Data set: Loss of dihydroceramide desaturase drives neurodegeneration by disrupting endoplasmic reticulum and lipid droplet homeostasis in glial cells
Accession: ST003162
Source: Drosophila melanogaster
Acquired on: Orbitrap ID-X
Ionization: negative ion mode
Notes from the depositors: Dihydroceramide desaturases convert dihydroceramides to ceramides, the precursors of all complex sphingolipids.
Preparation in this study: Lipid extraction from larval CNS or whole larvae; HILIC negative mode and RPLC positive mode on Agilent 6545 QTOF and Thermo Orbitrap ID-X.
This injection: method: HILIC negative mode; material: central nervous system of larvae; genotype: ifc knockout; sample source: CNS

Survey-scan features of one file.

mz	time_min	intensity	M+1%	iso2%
109.041	0.84	1.5e4	-	-
76.969	0.84	1.5e4	-	-
247.072	0.84	1.5e4	-	-
82.030	0.84	1.5e4	-	-
80.965	0.84	1.4e4	-	-
96.969	0.84	1.4e4	-	-
257.139	0.84	1.2e4	-	-
144.057	0.84	1.2e4	-	-
73.029	0.84	1.2e4	-	-
74.991	0.84	1.1e4	-	-
148.051	0.84	1.0e4	-	-
190.073	0.84	9.6e3	-	-
136.948	0.84	9.3e3	-	-
681.363	0.87	2.4e4	-	-
85.029	0.87	2.2e4	-	-
173.081	0.87	1.7e4	-	-
215.129	0.87	1.7e4	-	-
257.176	0.87	1.5e4	-	-
193.087	0.87	1.5e4	-	-
229.181	0.87	1.4e4	-	-
75.009	0.87	1.3e4	-	-
132.020	0.87	1.2e4	-	-
130.930	0.87	1.2e4	-	-
172.063	0.87	1.2e4	-	-
110.025	0.87	1.1e4	-	-
112.004	0.87	1.1e4	-	-
159.066	0.87	1.0e4	-	-
118.041	0.87	9.3e3	-	-
85.029	0.87	9.1e3	-	-
101.061	0.87	8.3e3	-	-
118.051	0.87	8.1e3	-	-
143.071	0.87	8.0e3	-	-
133.041	0.87	7.9e3	-	-
81.046	0.87	7.6e3	-	-
239.140	0.87	7.4e3	-	-
202.079	0.87	2.9e3	-	-
171.101	0.89	2.3e4	-	-
199.134	0.89	2.0e4	-	-
129.055	0.89	2.0e4	-	-
87.009	0.89	1.4e4	-	-
